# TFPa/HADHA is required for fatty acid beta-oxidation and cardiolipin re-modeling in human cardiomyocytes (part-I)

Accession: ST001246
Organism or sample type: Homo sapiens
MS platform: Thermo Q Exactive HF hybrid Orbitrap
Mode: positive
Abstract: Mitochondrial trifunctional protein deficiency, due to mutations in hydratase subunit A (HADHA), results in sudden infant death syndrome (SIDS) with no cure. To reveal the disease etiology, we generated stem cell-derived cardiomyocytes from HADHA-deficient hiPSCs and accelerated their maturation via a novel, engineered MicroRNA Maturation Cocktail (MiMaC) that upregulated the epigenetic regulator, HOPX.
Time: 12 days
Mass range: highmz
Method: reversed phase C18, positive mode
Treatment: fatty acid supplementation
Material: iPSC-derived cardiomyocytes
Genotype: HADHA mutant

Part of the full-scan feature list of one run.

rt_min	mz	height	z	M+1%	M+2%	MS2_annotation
5.60	1554.146	1.9e7	1	98	53
5.61	1486.089	3.1e7	1	90	49
5.61	1558.091	9.9e6	1	102	52
5.61	1528.132	8.1e6	1	90	-
5.61	1506.082	5.3e6	1	106	-
5.61	1462.086	2.9e6	1	92	-
5.61	1544.096	2.0e6	1	111	33
5.61	1608.113	1.5e6	1	87	82
5.61	1533.097	1.1e6	-	-	-
5.62	1536.101	2.5e8	1	95	49
5.62	1580.162	1.3e7	1	105	51
5.62	1520.101	6.3e6	1	95	45
5.62	1494.087	6.1e6	1	100	59
5.62	1557.158	3.8e6	-	-	-
5.62	1584.111	3.0e6	1	106	61
5.62	1536.325	2.2e6	1	97	51
5.62	1542.140	1.9e6	1	69	-
5.62	1436.140	1.6e6	1	79	52
5.62	1588.156	1.6e6	1	114	56
5.62	1482.088	1.0e6	1	81	-
5.62	1919.371	9.0e5	2	173	-
5.62	1503.116	8.7e5	-	-	-
5.62	1493.056	8.5e5	-	-	-
5.62	1536.395	8.0e5	1	95	58
5.63	1512.102	7.8e7	1	95	46
5.63	1562.114	1.5e7	1	94	53
5.63	1534.090	2.4e6	1	97	-
5.63	1907.871	7.7e5	2	140	-
5.65	1492.140	7.4e5	1	70	-
5.67	1335.851	1.0e6	1	73	33
5.68	1488.152	1.1e7	1	95	-
5.68	1464.174	9.8e6	1	90	-
5.68	1440.174	2.2e6	-	-	-
5.68	1506.183	2.0e6	1	68	23
5.68	1519.176	1.8e6	-	-	-
5.68	1286.815	1.6e6	1	42	13
5.68	1480.171	1.3e6	1	74	27
5.68	1560.203	7.2e5	-	-	-
5.71	1263.831	2.2e7	1	75	32	C65H119N2O21+
5.71	1556.193	1.1e7	1	94	-
5.71	1532.200	8.0e6	1	96	49
5.71	1624.225	7.2e6	1	98	56
5.71	1606.215	6.2e6	1	108	65
5.71	1237.814	5.0e6	1	71	30	C63H117N2O21+
5.71	1538.162	4.9e6	-	-	-
5.71	1466.185	4.4e6	1	64	30
5.71	1540.199	4.4e6	1	80	-
5.71	1491.191	3.7e6	-	-	-
5.71	1514.187	3.7e6	1	104	-
5.71	1582.211	2.6e6	1	81	-
5.71	1245.820	2.3e6	1	72	28
5.71	1589.181	2.2e6	-	-	-
5.71	1586.218	2.2e6	1	88	-
5.71	1285.812	2.0e6	-	-	-
5.71	1441.177	1.9e6	1	47	16
5.71	1568.202	1.8e6	1	63	27
5.71	1572.192	1.7e6	1	75	-
5.71	1562.138	8.2e5	1	95	-
5.71	1575.196	8.2e5	1	54	-
5.71	1554.187	8.0e5	1	82	-
5.71	1632.229	7.8e5	1	84	-
5.72	1564.168	1.8e7	1	102	53
5.72	1496.110	1.4e7	1	95	-
5.72	1472.144	6.9e6	1	97	44
5.72	1546.157	5.9e6	1	102	65
5.72	1526.160	2.8e6	1	92	-
5.72	1470.092	1.6e6	1	102	-
5.72	1989.365	1.2e6	1	126	86
5.72	1542.108	1.1e6	1	95	-
5.73	1528.103	3.1e6	1	104	-
5.75	1504.110	3.0e7	1	95	47
5.76	1498.160	1.9e7	1	98	47
5.76	1558.215	9.9e6	1	102	52
5.76	1478.095	7.9e6	1	93	45
5.76	1594.140	7.4e6	1	95	52
5.76	1522.131	4.1e6	1	94	-
5.76	1516.204	2.8e6	1	88	-
5.76	1586.134	1.1e6	1	82	-
5.77	1492.206	1.1e7	1	95	46
5.77	1530.123	7.0e6	1	93	41
5.77	1590.185	4.5e6	1	89	48
5.77	1524.173	4.2e6	-	-	-
5.77	1584.230	2.9e6	1	93	-
5.77	1568.116	1.3e6	1	101	57
5.77	1650.240	9.1e5	1	104	69
5.77	1684.174	7.6e5	1	105	51
5.79	1525.178	3.6e6	1	50	-
5.80	1556.137	2.5e6	1	102	39
5.80	1620.156	2.0e6	1	104	55
5.80	1542.220	1.9e6	1	89	50
5.80	1616.207	1.7e6	1	107	61
5.80	1549.174	1.6e6	1	99	-
5.80	1519.217	7.4e5	-	-	-
5.81	1574.192	1.7e6	1	101	49
5.81	1533.131	1.1e6	-	-	-
5.81	1634.249	1.1e6	1	114	57
5.81	1610.247	8.4e5	1	79	23
5.83	1568.226	8.5e5	1	88	41
5.83	1593.231	7.4e5	1	44	20
5.84	1342.927	1.3e6	1	97	47
5.84	1214.982	9.7e5	1	94	42
5.86	1544.117	2.0e6	1	91	-
5.86	1378.063	9.8e5	1	82	35
5.86	1494.091	9.6e5	1	80	-
5.86	1448.148	8.7e5	1	102	41
5.87	1496.105	3.5e6	1	87	42
5.87	1426.061	1.5e6	1	94	69
5.88	1404.079	1.3e7	1	88	41
5.88	1472.105	6.0e6	1	90	42
5.88	1476.072	1.1e6	1	105	63
5.88	1608.195	8.1e5	1	94	-
5.88	1676.257	6.8e5	1	103	59
5.89	1461.173	2.0e6	1	96	44
5.89	1650.238	9.4e5	1	108	60
5.90	1546.121	3.0e6	1	93	-
5.90	1525.121	2.0e6	-	-	-
5.91	1454.095	4.9e7	1	91	45
5.91	1522.119	1.4e7	1	93	-
5.91	1590.183	1.1e7	1	101	52
5.91	1564.167	1.0e7	1	103	63
5.91	1594.135	1.5e6	1	88	-
5.91	1550.145	8.5e5	1	43	-
5.92	1504.111	1.3e8	1	95	48
5.92	1511.189	9.9e6	1	95	48
5.92	1526.090	2.0e6	1	87	53
5.92	1537.209	1.8e6	1	90	41
5.92	1430.094	1.7e6	1	100	44
5.92	1534.138	1.4e6	1	35	-
5.92	1355.876	1.4e6	1	66	34
5.92	1616.198	1.3e6	1	95	54
5.92	1504.328	1.2e6	1	100	-
5.92	1484.119	9.2e5	1	62	62
5.93	1530.124	1.6e7	1	99	58
5.93	1464.135	4.3e6	1	90	51
5.94	1514.151	6.7e7	1	91	48
5.94	1480.110	1.8e7	1	93	44
5.94	1533.142	4.2e6	-	-	-
5.94	1574.208	4.2e6	1	87	-
5.94	1521.229	3.8e6	1	82	34
5.94	1600.223	3.5e6	1	111	-
5.95	1524.195	4.3e7	1	96	48
5.95	1540.166	2.1e7	1	101	49
5.95	1490.152	8.9e6	1	91	40
5.95	1567.183	2.8e6	-	-	-
5.95	1548.133	2.6e6	1	119	-
5.95	1536.129	2.3e6	1	80	-
5.95	1547.241	1.3e6	1	83	-
5.95	1626.239	1.1e6	1	114	48
5.95	1556.138	1.1e6	1	119	-
5.95	1603.232	8.1e5	1	23	-
5.95	1499.124	7.7e5	1	45	23
5.98	1550.210	4.7e7	1	95	49
5.98	1558.187	3.5e6	1	93	50
5.98	1562.140	1.6e6	1	82	-
5.98	1538.140	1.5e6	-	-	-
5.98	1546.178	1.0e6	-	-	-
5.98	1512.126	1.0e6	1	88	-
5.98	1572.194	1.8e6	-	-	-
5.98	1575.263	1.2e6	-	-	-
5.99	1573.169	7.3e5	1	47	-
6.00	1599.278	4.9e6	1	104	68
6.00	1573.263	2.8e6	-	-	-
6.02	1598.206	6.6e6	1	69	27
6.02	1598.709	1.1e6	1	75	48
6.02	1539.139	9.6e5	-	-	-
6.02	1204.403	8.5e5	2	129	-
6.03	1576.226	1.4e8	1	97	51
6.03	1518.174	4.5e6	1	39	14
6.03	1568.193	1.6e6	1	81	49
6.03	1544.189	1.6e6	1	37	-
6.03	1576.462	1.3e6	1	94	51
6.03	1587.713	1.0e6	2	138	-
6.03	1624.222	9.7e5	1	77	-
6.03	1548.187	9.3e5	1	87	-
6.03	1632.204	8.2e5	1	95	-
6.06	1602.239	1.9e7	1	100	53
6.06	1606.173	2.2e6	1	118	61
6.07	1584.194	1.7e7	1	99	52
6.07	1558.179	1.7e7	1	96	49
6.07	1628.259	2.1e6	1	92	44
6.07	1498.121	1.5e6	1	94	46
6.07	1652.257	8.8e5	1	98	54
6.07	1548.131	7.7e5	1	85	-
6.08	1610.215	3.1e6	1	105	52
6.08	1524.134	2.2e6	1	72	41
6.08	1580.152	1.7e6	1	102	68
6.08	1566.148	1.3e7	1	98	49
6.08	1540.132	1.0e7	1	99	49
6.08	1592.162	4.6e6	1	97	53
6.08	1614.153	1.4e6	1	103	64
6.08	1522.114	9.3e5	1	86	-
6.09	1588.126	2.3e6	1	101	60
6.10	1562.108	1.7e6	1	99	56
6.12	1490.117	2.3e6	1	90	46
6.12	1516.133	1.0e6	1	89	38
6.12	1512.097	7.6e5	1	99	-
6.14	1440.101	8.7e5	1	91	45
6.15	1205.040	7.1e5	1	94	40
6.18	1231.055	1.8e6	1	89	41
6.19	1359.849	2.3e7	1	79	34
